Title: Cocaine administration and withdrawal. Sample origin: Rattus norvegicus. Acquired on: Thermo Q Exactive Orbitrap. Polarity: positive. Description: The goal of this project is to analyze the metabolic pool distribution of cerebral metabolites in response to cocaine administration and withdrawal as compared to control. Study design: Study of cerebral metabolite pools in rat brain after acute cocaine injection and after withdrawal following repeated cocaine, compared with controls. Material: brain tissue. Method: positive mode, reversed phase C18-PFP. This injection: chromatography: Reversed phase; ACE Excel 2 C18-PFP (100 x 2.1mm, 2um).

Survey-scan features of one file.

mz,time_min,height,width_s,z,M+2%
978.1,4.44,3.5e4,2,1,-
468.2,4.44,3.0e4,3,-,-
485.0,4.45,7.1e4,2,-,-
486.3,4.45,7.0e4,3,1,23
634.9,4.45,5.1e4,1,-,-
629.1,4.45,4.2e4,2,1,-
988.5,4.45,3.5e4,1,-,-
480.7,4.45,3.2e4,3,-,-
976.3,4.45,3.0e4,3,1,-
906.8,4.45,2.8e4,3,-,-
642.3,4.45,5.4e4,3,-,-
981.6,4.45,4.5e4,2,-,-
984.0,4.45,3.1e4,3,1,-
655.3,4.46,1.2e5,2,-,-
497.1,4.46,5.8e4,2,-,-
200.9,4.46,5.6e4,7,-,-
483.1,4.46,4.4e4,2,-,-
638.3,4.46,4.3e4,2,-,-
643.7,4.46,4.1e4,2,-,-
491.5,4.46,3.3e4,2,-,-
492.4,4.46,2.7e4,4,-,-
951.9,4.47,1.3e5,3,1,-
859.0,4.47,5.3e4,3,-,-
915.8,4.47,3.5e4,4,-,-
975.6,4.47,2.9e4,4,-,-
946.3,4.47,8.3e4,2,1,19
507.1,4.47,7.8e4,2,1,-
669.9,4.47,5.3e4,3,-,-
968.6,4.47,5.1e4,3,-,-
851.4,4.47,4.8e4,3,1,-
958.9,4.47,4.6e4,3,1,-
489.7,4.47,4.6e4,4,-,-
967.3,4.47,4.5e4,2,-,-
995.4,4.47,4.3e4,1,1,-
938.9,4.47,4.2e4,3,1,-
502.6,4.47,3.1e4,2,-,-
503.6,4.47,2.7e4,3,-,-
932.9,4.48,6.8e4,4,1,-
878.5,4.48,6.8e4,4,-,-
884.1,4.48,5.8e4,3,-,-
944.2,4.48,5.6e4,3,-,-
290.2,4.48,5.5e4,2,-,-
954.0,4.48,5.2e4,2,1,-
951.2,4.48,4.5e4,3,-,-
803.1,4.48,4.4e4,4,-,-
873.1,4.48,4.3e4,3,-,-
883.0,4.48,4.1e4,7,-,-
291.2,4.48,3.2e4,3,-,-
770.2,4.48,3.0e4,4,-,-
289.2,4.48,3.0e4,2,-,-
808.5,4.48,2.9e4,2,-,-
974.2,4.48,2.9e4,4,-,-
498.3,4.48,2.6e4,4,-,-
865.6,4.49,1.0e5,3,1,23
876.9,4.49,1.0e5,2,-,-
873.6,4.49,8.2e4,3,1,-
204.2,4.49,7.6e4,8,-,-
803.7,4.49,6.9e4,3,-,-
518.1,4.49,6.8e4,2,-,-
932.6,4.49,6.5e4,4,1,-
95.1,4.49,6.3e4,5,-,-
889.8,4.49,4.9e4,2,-,-
809.4,4.49,4.4e4,3,-,-
810.7,4.49,4.3e4,3,1,-
519.1,4.49,4.2e4,2,-,-
880.8,4.49,4.2e4,2,-,-
886.7,4.49,4.0e4,5,-,-
500.8,4.49,3.7e4,2,-,-
825.1,4.49,3.7e4,2,1,-
879.9,4.49,3.7e4,4,-,-
918.2,4.49,3.5e4,4,-,-
931.6,4.49,3.5e4,2,-,-
876.1,4.49,3.2e4,3,-,-
805.5,4.49,3.1e4,2,-,-
856.8,4.49,2.9e4,2,-,-
893.7,4.49,2.7e4,2,-,-
885.9,4.49,2.7e4,4,-,-
902.0,4.49,2.6e4,3,-,-
865.8,4.50,1.1e5,2,1,22
870.9,4.50,8.7e4,3,1,-
883.4,4.50,6.2e4,2,-,-
699.4,4.50,6.0e4,3,-,-
684.7,4.50,5.7e4,3,1,27
797.9,4.50,4.5e4,3,1,20
805.1,4.50,4.1e4,2,1,-
966.3,4.50,3.6e4,2,-,-
958.5,4.50,3.5e4,3,-,-
817.4,4.50,3.3e4,6,-,-
464.2,4.50,2.7e4,3,-,-
529.0,4.51,8.5e4,2,-,-
470.8,4.51,7.7e4,3,-,-
254.9,4.51,5.6e4,1,-,-
466.8,4.51,5.5e4,2,-,-
530.1,4.51,5.4e4,3,-,-
693.7,4.51,3.6e4,1,-,-
516.2,4.51,3.6e4,3,-,-
888.4,4.51,3.5e4,3,-,-
937.8,4.51,2.8e4,4,-,-
325.5,4.51,2.7e4,3,-,-
389.3,4.51,2.7e4,5,-,-
992.6,4.51,6.2e4,2,-,-
284.0,4.51,5.7e4,3,-,-
257.8,4.51,5.0e4,2,-,-
531.3,4.51,3.4e4,3,-,-
830.9,4.51,3.3e4,1,-,-
535.6,4.51,2.9e4,3,-,-
869.8,4.51,2.7e4,5,-,-
540.0,4.52,8.5e4,2,1,-
713.8,4.52,6.6e4,2,1,-
522.9,4.52,5.2e4,3,-,-
449.7,4.52,4.6e4,4,-,-
929.5,4.52,4.3e4,2,-,-
537.6,4.52,3.1e4,2,-,-
283.1,4.52,2.9e4,4,-,-
536.3,4.52,2.8e4,2,-,-
208.2,4.52,1.2e5,2,-,-
433.3,4.52,7.5e4,3,1,-
231.2,4.52,7.4e4,2,-,-
268.1,4.52,4.7e4,3,-,-
542.5,4.52,4.2e4,2,-,-
317.1,4.52,3.5e4,2,-,-
448.4,4.52,2.6e4,3,-,-
551.1,4.53,9.8e4,2,-,-
552.3,4.53,6.3e4,2,-,-
200.2,4.53,6.1e4,6,-,-
892.6,4.53,4.6e4,2,-,-
728.5,4.53,4.3e4,3,-,-
546.8,4.53,3.9e4,2,-,-
943.4,4.53,3.7e4,2,-,-
533.8,4.53,3.5e4,4,-,-
322.3,4.54,5.9e4,2,1,-
553.4,4.54,4.8e4,2,1,-
562.1,4.55,9.8e4,2,-,-
915.9,4.55,3.9e4,3,-,-
549.1,4.55,3.8e4,2,-,-
544.8,4.55,3.4e4,2,-,-
573.1,4.55,7.3e4,3,1,-
879.4,4.55,6.9e4,3,-,-
564.3,4.55,5.6e4,2,-,-
926.3,4.55,4.0e4,6,1,-
555.8,4.55,3.8e4,2,-,-
205.0,4.56,5.6e4,10,-,-
330.9,4.56,5.3e4,2,-,-
568.8,4.56,3.7e4,3,-,-
314.3,4.56,3.6e4,2,-,-
928.4,4.56,3.4e4,2,-,-
586.7,4.56,2.7e4,4,-,-
584.2,4.57,7.8e4,2,1,-
897.3,4.57,7.3e4,2,1,-
895.1,4.57,7.0e4,3,1,-
890.1,4.57,6.7e4,2,-,-
239.1,4.57,4.2e4,7,-,-
772.8,4.57,3.5e4,2,-,-
902.9,4.57,3.4e4,5,1,-
567.0,4.57,3.3e4,3,-,-
911.1,4.57,3.1e4,2,-,-
579.7,4.57,2.8e4,4,-,-
595.0,4.58,8.8e4,2,-,-
929.1,4.58,7.8e4,2,-,-
906.2,4.58,7.8e4,3,1,-
894.5,4.58,5.2e4,3,-,-
890.6,4.58,4.7e4,4,-,-
261.2,4.58,4.3e4,3,-,-
900.5,4.58,3.2e4,2,1,-
889.3,4.58,4.6e4,4,-,-
822.0,4.58,4.4e4,2,-,-
596.6,4.58,4.1e4,3,-,-
908.3,4.58,4.1e4,2,1,-
787.3,4.58,4.0e4,2,-,-
241.4,4.58,3.3e4,3,-,-
591.7,4.58,3.2e4,3,-,-
832.9,4.58,2.6e4,2,-,-
897.8,4.58,2.6e4,2,-,-
606.1,4.59,1.1e5,2,1,-
408.3,4.59,1.1e5,2,1,10
601.7,4.59,4.6e4,2,1,-
595.5,4.59,3.7e4,2,-,-
485.4,4.59,3.2e4,1,-,-
974.3,4.59,2.9e4,2,-,-
921.5,4.59,2.8e4,4,-,-
617.2,4.60,8.9e4,3,1,-
612.8,4.60,3.4e4,2,-,-
144.5,4.61,3.8e4,3,-,-
629.0,4.61,2.9e4,4,-,-
204.6,4.61,6.9e4,3,-,-
634.6,4.62,3.1e4,3,-,-
514.9,4.62,3.0e4,3,-,-
504.6,4.62,2.8e4,3,-,-
389.4,4.62,2.8e4,2,-,-
208.0,4.63,4.4e4,2,-,-
317.3,4.63,4.2e4,2,-,-
318.2,4.63,2.9e4,2,-,-
316.3,4.63,2.7e4,2,-,-
523.8,4.64,5.5e4,2,1,-
661.3,4.64,5.1e4,3,-,-
233.3,4.64,3.2e4,3,-,-
521.9,4.64,2.7e4,3,-,-
315.3,4.64,2.6e4,4,-,-
519.0,4.64,2.6e4,2,-,-
950.0,4.64,3.5e4,3,-,-
